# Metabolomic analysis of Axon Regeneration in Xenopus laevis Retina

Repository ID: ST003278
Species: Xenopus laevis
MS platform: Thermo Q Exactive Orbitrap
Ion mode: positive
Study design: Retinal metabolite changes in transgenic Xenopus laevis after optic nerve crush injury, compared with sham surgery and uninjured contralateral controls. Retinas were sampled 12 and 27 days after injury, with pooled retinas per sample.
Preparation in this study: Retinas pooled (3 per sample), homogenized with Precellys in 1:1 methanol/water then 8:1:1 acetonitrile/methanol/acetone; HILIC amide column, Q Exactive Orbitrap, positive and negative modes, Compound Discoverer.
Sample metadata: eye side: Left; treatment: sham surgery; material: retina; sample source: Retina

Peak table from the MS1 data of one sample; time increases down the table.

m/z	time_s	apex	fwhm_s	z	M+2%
158.154	808	1.3e5	12	-	-
105.111	814	5.9e5	7	1	-
79.990	814	2.7e5	5	-	-
144.982	815	6.3e5	5	-	-
146.980	815	2.9e5	5	-	-
113.107	817	1.3e6	4	1	-
256.299	817	1.3e6	4	1	-
279.092	817	1.2e6	4	1	-
146.117	817	1.0e6	4	1	-
203.175	817	9.1e5	4	1	-
324.150	817	7.5e5	4	1	-
300.325	817	7.4e5	4	1	-
167.154	817	7.4e5	4	1	21
118.123	817	7.2e5	4	-	-
102.128	817	6.7e5	6	-	-
263.088	817	6.5e5	4	1	-
313.197	817	6.4e5	4	1	-
217.104	817	6.2e5	4	1	-
132.102	817	5.9e5	4	1	10
353.144	817	5.9e5	4	1	-
155.144	817	5.8e5	5	-	-
83.061	817	5.7e5	7	-	-
360.361	817	5.0e5	4	1	-
215.125	817	4.2e5	4	-	-
337.145	817	3.8e5	4	1	-
125.107	817	3.7e5	4	-	-
277.113	817	3.5e5	4	1	-
296.294	817	3.3e5	4	1	-
116.107	817	3.0e5	4	-	-
130.159	817	2.7e5	4	-	-
346.309	817	2.7e5	4	1	-
119.118	817	2.7e5	4	-	-
196.205	817	2.5e5	5	1	-
226.951	817	2.5e5	5	-	-
261.130	817	2.5e5	4	-	-
305.156	817	2.3e5	4	-	-
205.191	817	2.3e5	4	-	-
255.156	817	2.3e5	4	-	-
597.338	817	2.3e5	4	1	-
296.242	817	2.3e5	4	1	-
111.092	817	2.2e5	7	-	-
493.312	817	2.2e5	4	1	-
342.336	817	2.2e5	4	1	-
153.138	817	2.2e5	6	-	-
331.208	817	2.2e5	5	-	-
139.123	817	2.1e5	4	-	-
641.364	817	1.9e5	5	1	-
308.242	817	1.9e5	4	-	-
336.273	817	1.9e5	4	-	-
349.182	817	1.9e5	4	-	-
160.133	817	1.8e5	4	-	-
270.278	817	1.7e5	4	-	-
202.180	817	1.7e5	6	-	-
312.289	817	1.7e5	4	-	-
553.312	817	1.7e5	6	1	-
620.435	817	1.7e5	4	1	-
371.091	817	1.7e5	4	1	-
330.314	817	1.7e5	4	-	-
193.133	817	1.6e5	4	-	-
532.383	817	1.6e5	4	-	-
537.338	817	1.6e5	4	1	-
280.299	817	1.6e5	5	-	-
576.409	817	1.6e5	4	-	-
318.291	817	1.6e5	4	-	-
393.208	817	1.5e5	5	-	-
127.123	817	1.5e5	5	-	-
581.364	817	1.5e5	5	1	-
182.190	817	1.4e5	6	-	-
368.351	817	1.4e5	4	-	-
414.335	817	1.4e5	4	1	-
240.180	817	1.4e5	7	-	-
449.286	817	1.4e5	6	-	-
685.390	817	1.3e5	5	-	-
141.138	817	1.3e5	5	-	-
302.283	817	1.3e5	5	-	-
150.127	817	1.3e5	6	-	-
228.268	817	1.3e5	5	-	-
74.097	820	5.8e5	6	-	-
87.100	823	1.8e5	4	-	-
155.144	823	1.8e5	3	-	-
75.100	824	1.2e6	4	-	-
324.150	824	1.2e6	4	1	-
111.092	824	1.1e6	4	-	-
125.107	824	8.5e5	4	1	-
305.156	824	8.4e5	4	1	-
346.309	824	8.0e5	4	1	-
95.061	824	7.9e5	3	-	-
296.294	824	7.9e5	4	1	-
261.130	824	7.6e5	4	1	-
277.113	824	7.5e5	4	-	-
331.208	824	7.1e5	4	-	-
337.145	824	7.1e5	4	1	-
597.338	824	6.9e5	4	1	-
103.095	824	6.2e5	4	1	-
116.107	824	6.2e5	4	-	-
641.365	824	5.9e5	4	1	-
553.312	824	5.9e5	4	1	-
342.336	824	5.8e5	4	1	-
139.123	824	5.8e5	4	-	-
130.159	824	5.8e5	4	-	-
493.312	824	5.7e5	4	1	-
100.112	824	5.7e5	4	-	-
349.182	824	5.6e5	4	-	-
537.338	824	5.5e5	4	1	-
202.180	824	5.4e5	4	-	-
685.391	824	5.1e5	4	1	-
312.289	824	5.0e5	4	1	-
226.951	824	5.0e5	4	-	-
196.206	824	5.0e5	4	1	-
581.364	824	4.9e5	4	1	-
153.138	824	4.7e5	4	-	-
270.278	824	4.7e5	4	-	-
255.156	824	4.6e5	4	-	-
215.125	824	4.6e5	4	-	-
119.118	824	4.5e5	4	-	-
532.383	824	4.4e5	4	1	-
81.045	824	4.2e5	4	-	-
625.391	824	4.2e5	4	1	-
620.435	824	4.1e5	4	1	-
576.409	824	4.0e5	4	1	-
371.091	824	4.0e5	4	1	-
393.208	824	3.9e5	5	-	-
121.016	824	3.8e5	3	-	-
330.315	824	3.8e5	4	1	-
160.133	824	3.7e5	4	-	-
318.278	824	3.7e5	4	1	25
254.284	824	3.5e5	4	-	-
193.133	824	3.5e5	4	-	-
664.461	824	3.5e5	4	1	-
414.335	824	3.3e5	4	1	-
182.190	824	3.3e5	4	-	-
308.242	824	3.3e5	4	1	-
318.291	824	3.3e5	4	-	-
340.320	824	3.3e5	4	1	-
729.417	824	3.2e5	4	1	-
302.283	824	3.2e5	4	-	-
280.299	824	3.1e5	4	-	-
326.377	824	3.1e5	4	-	-
449.286	824	3.0e5	4	1	-
409.182	824	3.0e5	4	-	-
669.416	824	3.0e5	4	1	-
228.268	824	3.0e5	4	-	-
336.273	824	3.0e5	4	-	-
114.128	824	3.0e5	4	-	-
348.325	824	3.0e5	4	-	-
509.286	824	3.0e5	4	1	-
127.123	824	2.9e5	4	-	-
97.076	824	2.9e5	4	-	-
87.092	824	2.9e5	4	-	-
279.083	824	2.9e5	4	1	-
141.138	824	2.7e5	4	-	-
106.065	824	2.7e5	4	-	-
368.351	824	2.7e5	4	1	-
365.156	824	2.6e5	4	-	-
106.086	824	2.6e5	4	-	-
453.208	824	2.6e5	5	-	-
150.127	824	2.6e5	4	-	-
226.011	824	2.5e5	6	-	-
89.116	824	2.5e5	3	-	-
278.117	824	2.5e5	4	-	-
387.086	824	2.5e5	4	-	-
123.079	824	2.4e5	4	-	-
233.201	824	2.3e5	4	-	-
314.304	824	2.3e5	4	-	-
108.081	824	2.3e5	4	-	-
205.191	824	2.2e5	3	-	-
368.424	824	2.2e5	4	-	-
101.108	824	2.2e5	5	-	-
388.253	824	2.1e5	5	-	-
94.065	824	2.1e5	4	-	-
240.180	824	2.1e5	4	-	-
296.242	824	2.1e5	4	-	-
136.112	824	2.1e5	4	-	-
81.988	824	2.1e5	4	-	-
488.357	824	2.0e5	4	1	-
713.443	824	2.0e5	5	1	-
708.487	824	2.0e5	4	-	-
242.284	824	1.9e5	4	-	-
122.096	824	1.9e5	4	-	-
270.315	824	1.9e5	4	-	-
437.235	824	1.9e5	4	-	-
268.211	824	1.9e5	4	-	-
294.938	824	1.9e5	4	-	-
242.925	824	1.9e5	5	-	-
479.094	824	1.9e5	5	-	-
193.181	824	1.8e5	4	-	-
158.154	824	1.8e5	4	-	-
773.443	824	1.8e5	4	1	-
312.362	824	1.7e5	5	-	-
74.072	824	1.7e5	4	-	-
321.130	824	1.6e5	4	-	-
495.089	824	1.6e5	4	-	-
116.143	824	1.6e5	4	-	-
320.294	824	1.6e5	5	-	-
277.104	824	1.6e5	4	-	-
631.299	824	1.6e5	4	-	-
155.154	824	1.6e5	4	-	-
432.279	824	1.6e5	4	-	-
405.052	824	1.6e5	4	-	-
271.151	824	1.6e5	5	-	-
129.138	824	1.5e5	4	-	-
481.260	824	1.5e5	5	-	-
114.066	824	1.5e5	4	-	-
120.081	824	1.5e5	5	-	-
174.149	824	1.5e5	5	-	-
169.170	824	1.5e5	5	-	-
121.974	824	1.5e5	6	-	-
405.260	824	1.5e5	5	-	-
342.101	824	1.5e5	4	-	-
389.177	824	1.5e5	7	-	-
251.185	824	1.4e5	4	-	-
228.232	824	1.4e5	6	-	-
465.260	824	1.4e5	5	-	-
205.079	824	1.4e5	7	-	-
272.294	824	1.4e5	4	-	-
374.340	824	1.4e5	4	-	-
350.166	824	1.3e5	4	-	-
74.098	824	1.3e5	5	-	-
106.039	824	1.3e5	6	-	-
148.133	824	1.3e5	4	-	-
587.273	824	1.3e5	4	-	-
158.964	824	1.3e5	5	-	-
172.169	824	1.3e5	4	-	-
294.278	824	1.3e5	5	-	-
344.227	824	1.2e5	4	-	-
329.171	824	1.2e5	5	-	-
796.540	824	1.2e5	5	-	-
233.078	824	1.2e5	4	-	-
356.315	824	1.2e5	5	-	-
144.982	825	9.0e5	3	1	48
86.097	831	7.7e5	5	-	-
263.088	834	1.2e6	4	1	5
300.325	834	1.2e6	4	1	-
217.104	834	1.2e6	4	-	-
313.198	834	1.2e6	4	1	-
118.123	834	1.1e6	4	1	-
324.150	834	9.6e5	4	1	-
155.144	834	9.5e5	4	-	-
353.144	834	9.3e5	4	1	-
111.092	834	8.4e5	3	1	-
125.107	834	8.1e5	4	1	-
360.361	834	7.6e5	4	1	-
144.982	834	7.4e5	4	-	-
87.100	834	6.8e5	3	-	-
79.990	834	6.7e5	3	-	-
277.113	834	6.3e5	4	1	-
261.130	834	5.6e5	4	-	-
305.156	834	5.5e5	3	1	-
215.125	834	5.4e5	3	1	-
296.294	834	5.3e5	4	1	-
130.159	834	5.2e5	4	-	-
139.123	834	5.0e5	4	-	-
116.107	834	4.9e5	4	1	-
196.206	834	4.7e5	3	1	-
153.138	834	4.5e5	4	-	-
337.145	834	4.4e5	3	1	-
331.208	834	4.2e5	3	1	-
255.156	834	3.9e5	4	-	-
597.338	834	3.8e5	4	1	-
346.309	834	3.8e5	4	1	-
119.118	834	3.6e5	4	-	-
342.336	834	3.5e5	4	1	-
226.951	834	3.4e5	3	-	-
240.180	834	3.3e5	4	-	-
576.409	834	3.3e5	4	1	-
493.312	834	3.2e5	4	1	-
193.133	834	3.1e5	4	-	-
537.338	834	3.1e5	4	1	-
641.364	834	3.1e5	4	1	-
312.289	834	3.1e5	4	1	-
202.180	834	3.0e5	4	-	-
160.133	834	3.0e5	4	-	-
100.112	834	2.9e5	3	-	-
349.182	834	2.9e5	4	-	-
336.273	834	2.9e5	4	1	-
205.191	834	2.9e5	4	-	-
296.242	834	2.9e5	4	1	-
270.278	834	2.8e5	4	1	-
182.190	834	2.8e5	3	1	-
581.364	834	2.8e5	4	1	-
553.312	834	2.7e5	4	1	-
141.138	834	2.6e5	4	-	-
371.091	834	2.6e5	4	1	-
308.242	834	2.5e5	4	1	-
330.315	834	2.5e5	4	1	-
146.980	834	2.5e5	4	-	-
620.435	834	2.5e5	4	1	-
127.123	834	2.5e5	4	-	-
532.383	834	2.4e5	4	1	-
685.391	834	2.4e5	4	1	-
368.351	834	2.4e5	4	1	-
414.336	834	2.4e5	4	1	-
150.127	834	2.4e5	4	-	-
280.299	834	2.4e5	4	-	-
393.208	834	2.3e5	4	-	-
318.291	834	2.3e5	4	-	-
254.284	834	2.2e5	4	-	-
114.128	834	2.2e5	4	-	-
122.096	834	2.2e5	4	-	-
664.461	834	2.1e5	4	1	-
318.278	834	2.1e5	4	-	-
365.156	834	2.1e5	4	-	-
449.286	834	2.1e5	3	-	-
625.391	834	2.0e5	3	1	-
302.283	834	1.9e5	4	-	-
228.268	834	1.8e5	4	-	-
158.154	834	1.8e5	4	-	-
106.065	834	1.8e5	3	-	-
226.011	834	1.8e5	6	-	-
348.325	834	1.8e5	4	-	-
123.079	834	1.7e5	3	-	-
136.112	834	1.7e5	4	-	-
409.182	834	1.7e5	3	-	-
81.045	834	1.7e5	4	-	-
669.417	834	1.7e5	5	-	-
95.061	834	1.7e5	3	-	-
326.377	834	1.7e5	5	-	-
340.320	834	1.6e5	4	1	-
387.086	834	1.6e5	4	-	-
108.081	834	1.6e5	4	-	-
268.211	834	1.6e5	4	-	-
729.417	834	1.5e5	4	1	-
708.487	834	1.5e5	4	1	-
158.964	834	1.5e5	6	-	-
314.304	834	1.5e5	4	-	-
509.286	834	1.5e5	4	1	-
388.253	834	1.5e5	4	-	-
172.169	834	1.5e5	5	-	-
251.185	834	1.5e5	4	-	-
118.086	834	1.5e5	4	-	-
120.081	834	1.5e5	4	-	-
173.078	834	1.4e5	3	-	-
94.065	834	1.4e5	4	-	-
488.357	834	1.4e5	4	1	-
250.201	834	1.4e5	4	-	-
222.169	834	1.4e5	4	-	-
233.078	834	1.4e5	5	-	-
437.235	834	1.3e5	4	-	-
97.076	834	1.3e5	3	-	-
169.170	834	1.3e5	5	-	-
242.925	834	1.3e5	4	-	-
368.424	834	1.2e5	4	-	-
101.108	834	1.2e5	4	-	-
294.938	834	1.2e5	5	-	-
129.138	834	1.2e5	5	-	-
332.330	845	9.6e5	4	1	-
83.061	845	8.9e5	4	-	-
88.112	845	8.3e5	4	1	-
79.990	845	5.4e5	4	-	-
273.166	845	5.3e5	3	1	-
102.128	845	4.9e5	4	-	-
300.325	845	3.1e5	4	-	-
353.144	845	2.8e5	4	-	-
313.197	845	2.8e5	4	-	-
263.088	845	2.8e5	4	1	-
87.092	845	1.8e5	4	-	-
299.313	845	1.7e5	4	-	-
305.302	845	1.4e5	4	-	-
95.061	845	1.3e5	4	-	-
261.130	845	1.3e5	3	-	-
332.330	849	1.0e6	3	1	-
352.181	849	9.7e5	3	1	-
298.310	849	8.1e5	3	1	-
279.093	849	7.3e5	3	1	-
273.166	849	6.9e5	3	1	-
304.299	849	6.9e5	3	1	-
83.061	849	6.1e5	3	-	-
282.315	849	5.8e5	3	1	-
146.117	849	5.6e5	3	1	-
256.299	849	5.5e5	3	1	-
79.990	849	4.8e5	3	-	-
203.175	849	4.2e5	3	-	-
132.102	849	3.8e5	3	1	-
167.154	849	3.6e5	3	-	-
324.150	849	3.5e5	3	1	-
263.088	849	3.5e5	3	1	-
353.144	849	3.2e5	3	1	-
300.325	849	3.2e5	3	-	-
217.104	849	3.1e5	3	-	-
313.198	849	3.1e5	3	-	-
125.107	849	2.7e5	3	-	-
360.361	849	2.6e5	3	1	-
155.144	849	2.4e5	3	-	-
215.125	849	2.1e5	3	1	-
337.145	849	1.7e5	7	1	-
130.159	849	1.6e5	3	-	-
261.130	849	1.6e5	3	-	-
305.156	849	1.6e5	3	-	-
196.206	849	1.4e5	3	-	-
597.338	849	1.4e5	3	-	-
296.294	849	1.4e5	3	-	-
331.208	849	1.4e5	3	-	-
116.107	849	1.3e5	3	-	-
113.107	850	8.7e5	3	1	-
102.128	850	7.8e5	3	-	-
111.092	850	4.1e5	3	-	-
87.100	850	3.6e5	3	-	-
118.123	850	2.8e5	3	-	-
277.113	850	1.6e5	3	-	-
95.061	850	1.6e5	3	-	-
